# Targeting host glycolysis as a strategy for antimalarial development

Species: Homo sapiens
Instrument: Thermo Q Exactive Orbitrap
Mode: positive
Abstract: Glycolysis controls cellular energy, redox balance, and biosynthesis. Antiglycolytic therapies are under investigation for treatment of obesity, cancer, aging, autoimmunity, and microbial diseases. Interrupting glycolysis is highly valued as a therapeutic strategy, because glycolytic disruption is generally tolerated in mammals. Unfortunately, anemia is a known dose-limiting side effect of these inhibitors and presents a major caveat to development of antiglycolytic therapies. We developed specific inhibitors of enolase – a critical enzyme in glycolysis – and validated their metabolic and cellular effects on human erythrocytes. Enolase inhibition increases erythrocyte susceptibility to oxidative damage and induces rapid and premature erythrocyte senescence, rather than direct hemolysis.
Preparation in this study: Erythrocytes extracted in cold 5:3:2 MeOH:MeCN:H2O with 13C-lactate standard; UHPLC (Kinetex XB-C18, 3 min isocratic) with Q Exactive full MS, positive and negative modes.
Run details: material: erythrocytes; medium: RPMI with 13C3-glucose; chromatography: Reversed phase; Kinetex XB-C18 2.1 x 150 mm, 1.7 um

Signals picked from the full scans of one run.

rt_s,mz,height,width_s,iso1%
76,186.016,3.9e5,4,-
76,207.998,3.8e5,2,-
76,495.101,3.6e5,4,-
76,144.081,2.2e5,4,-
76,79.018,4.8e6,7,-
76,427.095,1.2e6,7,-
76,146.060,5.0e5,3,-
76,114.055,5.0e5,2,-
76,209.055,4.5e5,9,-
77,79.020,2.7e7,7,-
77,120.048,2.2e6,9,-
77,355.067,5.2e5,6,-
77,249.206,5.0e5,2,-
77,116.977,9.4e6,4,-
77,131.118,7.3e6,9,-
77,83.017,9.6e5,20,-
78,328.019,3.2e5,2,-
79,79.022,3.9e9,11,2
79,65.994,1.3e6,12,-
79,159.039,9.3e5,17,-
79,189.531,5.9e5,10,-
79,158.513,2.2e5,4,-
79,80.021,3.3e7,14,3
79,132.102,1.5e7,4,-
79,118.087,9.0e6,4,-
79,247.144,2.0e6,12,10
79,81.015,1.3e6,19,-
79,271.188,9.4e5,14,-
79,217.044,8.2e5,7,-
79,161.027,5.4e5,3,-
79,78.014,4.4e5,8,-
79,242.983,4.2e5,3,-
80,203.053,1.9e6,9,-
80,285.100,1.1e6,12,-
80,188.026,6.7e5,8,-
80,271.974,3.3e5,7,-
81,157.041,8.6e5,16,-
81,317.115,4.6e5,4,-
81,79.015,2.3e6,12,-
81,79.042,1.4e6,7,-
81,137.504,9.7e5,12,-
81,79.001,7.1e5,10,-
82,79.006,8.4e5,11,-
82,65.002,2.7e5,16,-
83,157.515,1.9e6,12,-
83,157.029,1.3e6,7,-
83,184.995,6.6e5,8,-
83,393.019,6.0e5,7,-
83,390.010,6.0e5,7,-
83,165.501,5.8e5,6,-
83,147.005,5.3e5,8,-
83,140.010,5.2e5,10,-
83,274.103,4.5e5,4,-
83,154.993,3.9e5,8,-
84,81.018,1.8e8,4,-
84,131.118,9.0e6,6,-
84,146.007,2.9e6,14,-
84,256.960,2.8e6,16,-
84,138.000,2.0e6,9,-
84,157.029,8.9e5,8,-
84,160.497,5.7e5,6,-
84,219.010,5.4e5,12,-
84,269.968,5.4e5,6,-
84,213.963,5.3e5,6,-
84,269.126,3.0e5,7,-
84,146.986,1.1e6,11,-
84,153.489,8.4e5,9,-
84,166.501,5.0e5,4,-
84,191.978,4.6e5,5,-
84,138.998,4.3e5,9,-
84,104.053,4.1e5,6,-
85,79.022,3.6e9,6,-
85,176.009,2.8e6,12,-
85,287.978,1.1e6,14,-
85,177.007,7.8e5,7,-
85,143.990,4.2e5,3,-
85,228.965,4.2e5,4,-
85,418.060,3.4e5,7,-
86,81.018,1.8e8,9,-
86,258.961,1.2e6,8,-
86,167.487,9.7e5,13,-
86,209.964,8.2e5,9,-
86,178.946,7.3e5,24,-
86,263.954,3.1e5,7,-
86,129.490,2.3e5,10,-
86,137.002,1.4e7,13,-
86,100.076,5.4e6,18,-
86,240.987,4.8e6,16,7
86,145.988,1.5e6,12,-
86,150.951,1.3e6,11,-
86,88.077,1.3e6,8,-
86,97.995,1.1e6,11,-
86,85.077,8.5e5,4,-
86,146.487,7.2e5,9,-
86,217.014,5.9e5,6,-
86,117.103,5.1e5,4,-
86,148.992,4.8e5,6,-
86,144.489,3.8e5,13,-
86,185.993,3.3e5,11,-
86,176.970,3.2e5,6,-
86,221.006,2.6e5,6,-
87,107.000,1.5e6,13,-
87,162.974,1.5e6,23,-
87,118.508,7.4e5,14,-
87,319.001,6.0e5,9,-
87,259.958,5.6e5,9,-
87,260.956,5.1e5,8,-
87,264.968,4.6e5,11,-
87,167.954,3.0e5,7,-
87,168.962,2.5e5,10,-
87,255.963,2.4e5,4,-
87,273.963,1.7e6,12,-
87,116.006,8.2e5,23,-
87,180.984,5.4e5,29,-
87,275.958,3.2e5,7,-
87,172.977,2.6e5,3,-
88,79.022,2.8e9,3,-
88,195.949,1.2e6,27,-
88,245.968,8.5e5,8,-
90,301.957,9.6e5,14,-
90,191.048,4.2e5,3,-
91,79.022,2.6e9,8,-
91,292.959,2.8e5,4,-
91,137.046,1.1e6,3,-
92,123.056,4.7e7,3,6
92,159.031,7.6e6,5,-
92,204.123,4.3e5,4,-
92,152.074,3.5e5,20,-
92,150.058,3.4e6,3,7
92,79.030,1.7e6,3,-
92,133.032,1.0e6,3,-
92,223.944,7.9e5,14,-
93,349.054,4.7e5,10,-
93,204.000,4.0e5,13,-
94,136.076,5.6e5,3,-
94,113.108,2.4e6,36,-
94,338.102,1.7e6,6,15
95,81.015,6.1e5,18,-
95,127.513,4.6e5,16,-
95,664.116,4.0e5,10,-
96,157.515,2.7e5,3,-
96,332.562,5.5e5,6,-
96,278.080,2.7e5,4,-
97,97.512,1.1e6,44,-
97,277.062,2.8e5,4,-
97,186.956,2.4e5,8,-
97,79.022,1.5e9,3,-
97,165.055,6.3e5,9,10
98,182.081,2.6e6,8,10
98,330.073,1.6e6,9,14
98,136.076,1.0e6,9,-
98,100.015,6.2e5,11,-
98,188.071,5.5e5,27,-
98,147.044,2.7e5,8,-
99,79.022,1.8e9,6,-
99,81.026,4.1e6,13,-
99,346.047,1.0e6,9,-
99,88.507,8.8e5,33,-
99,93.038,6.3e5,13,-
99,346.038,5.7e5,8,-
99,91.022,5.5e5,16,-
99,424.052,3.6e5,7,-
99,439.017,3.6e5,8,-
99,354.096,3.5e5,6,-
99,637.156,2.2e5,6,-
100,86.097,1.3e7,15,5
100,162.022,3.8e5,7,-
100,340.081,2.9e5,5,-
100,245.059,2.4e5,6,-
100,173.523,2.3e5,9,-
101,308.091,1.4e8,6,11
101,132.102,3.3e7,15,-
101,615.175,3.7e6,5,25
101,114.092,2.3e6,31,-
101,179.049,2.0e6,7,4
101,233.059,1.0e6,6,7
101,76.023,4.6e5,5,-
101,546.190,3.8e5,6,-
101,324.402,3.7e5,6,-
101,653.122,3.3e5,6,20
101,142.032,3.2e5,4,-
101,77.022,3.0e5,5,-
101,668.086,2.6e5,5,-
101,122.060,2.5e5,13,-
101,79.022,1.5e9,4,-
101,290.135,3.0e6,5,12
101,291.065,3.8e5,6,14
102,174.992,2.5e5,6,-
102,233.982,2.5e5,6,-
102,248.148,2.2e5,15,-
104,80.028,1.4e6,19,-
104,210.116,4.2e5,14,-
104,98.513,2.4e5,16,-
105,74.061,1.1e7,4,-
105,320.091,5.0e6,4,12
105,191.049,4.1e5,4,-
105,358.047,2.4e5,4,-
105,122.060,2.3e5,3,-
106,133.105,2.3e6,16,5
106,348.070,1.5e6,12,-
106,247.144,1.3e6,25,-
106,342.073,2.9e5,4,-
108,79.022,1.2e9,5,-
108,81.018,5.9e7,9,-
108,229.155,4.2e5,17,-
108,122.060,2.4e5,7,-
108,114.092,2.4e6,4,-
109,79.022,1.1e9,11,-
109,149.023,4.2e6,34,-
110,81.020,3.1e5,10,-
111,100.015,6.0e5,9,-
111,98.513,2.6e5,3,-
111,138.055,3.0e5,23,-
112,251.069,5.9e5,10,-
113,74.061,1.3e7,11,-
114,74.061,1.3e7,4,-
114,81.018,4.7e7,3,-
114,274.092,1.3e6,14,11
114,314.084,2.6e5,14,-
115,114.092,2.6e6,11,-
115,79.030,9.6e5,6,-
115,109.020,7.8e5,34,-
115,241.154,7.3e5,29,-
115,79.015,5.3e5,7,-
115,79.013,5.2e5,3,-
115,131.974,2.9e5,44,-
115,218.139,2.8e5,13,-
117,81.018,4.2e7,5,-
118,120.528,5.0e5,3,-
118,98.513,3.5e5,7,-
119,122.060,2.6e5,20,-
120,81.521,6.5e5,39,-
121,81.026,1.6e6,4,-
122,80.021,5.4e6,3,-
122,70.013,9.2e5,42,-
122,79.022,6.4e8,5,-
122,130.050,2.4e6,12,6
123,111.021,3.6e5,15,-
124,81.018,2.5e7,4,-
124,102.034,7.8e5,32,-
124,98.513,3.2e5,10,-
125,79.022,5.2e8,6,-
125,81.018,2.8e7,4,-
125,80.021,4.8e6,21,-
127,74.061,1.4e7,5,-
127,130.967,4.6e5,56,-
127,146.961,2.3e5,49,-
127,154.990,3.2e5,44,-
128,99.513,4.8e5,49,-
129,81.018,2.1e7,4,-
129,79.022,4.3e8,3,-
130,88.024,4.0e5,19,-
131,149.023,7.0e6,17,-
131,79.024,3.8e6,10,-
131,279.159,3.0e6,9,19
131,113.964,1.3e6,50,-
131,125.987,1.2e6,44,-
131,143.997,5.1e5,41,-
131,301.141,4.6e5,9,23
131,139.982,4.3e5,40,-
131,184.986,4.2e5,40,-
131,97.992,3.4e5,51,-
131,115.964,3.2e5,41,-
131,317.115,2.8e5,8,-
131,139.988,2.6e5,44,-
132,90.527,1.6e6,42,-
132,182.985,4.4e5,39,-
132,159.969,4.2e5,44,-
132,167.013,4.0e5,41,-
132,171.993,2.4e5,36,-
133,74.061,1.4e7,4,-
133,98.513,3.6e5,16,-
133,116.972,2.3e5,44,-
134,158.961,1.5e6,44,-
134,128.951,9.0e5,50,-
134,141.959,9.0e5,42,-
134,148.977,4.9e5,40,-
134,186.956,4.8e5,42,-
134,102.971,2.7e5,41,-
134,135.945,2.6e5,19,-
134,172.977,2.4e5,41,-
134,79.020,2.4e6,14,-
136,79.022,3.5e8,3,-
138,79.022,4.3e8,6,-
138,84.960,4.6e5,47,-
140,74.061,1.5e7,5,-
140,176.972,2.9e5,27,-
140,122.060,2.6e5,11,-
141,79.022,2.9e8,4,-
141,307.083,3.1e6,17,25
141,308.081,2.3e5,16,-
142,81.018,1.2e7,3,-
143,79.022,3.2e8,7,-
144,74.061,1.4e7,9,-
145,79.022,2.9e8,3,-
147,79.019,1.5e6,7,-
147,100.076,9.6e6,57,-
149,613.159,8.7e5,14,-
149,195.968,3.5e5,27,-
149,172.952,3.4e5,22,-
149,154.942,3.3e5,22,-
149,177.958,2.5e5,25,-
149,79.022,2.9e8,7,-
149,81.018,1.4e7,7,-
150,74.061,1.5e7,6,-
150,100.076,1.0e7,4,-
151,614.162,2.2e5,16,-
153,74.061,1.5e7,3,-
157,280.162,5.0e5,5,-
157,149.023,6.5e6,11,-
157,301.141,2.5e5,7,-
159,79.022,2.3e8,9,-
159,100.076,1.1e7,14,-
160,74.061,1.8e7,3,-
161,74.061,1.9e7,7,-
163,81.018,1.1e7,10,-
166,79.022,1.8e8,3,-
166,74.061,1.7e7,3,-
168,149.023,4.9e6,4,-
171,79.022,1.7e8,6,-
171,81.018,8.4e6,7,-
178,79.022,1.5e8,7,-
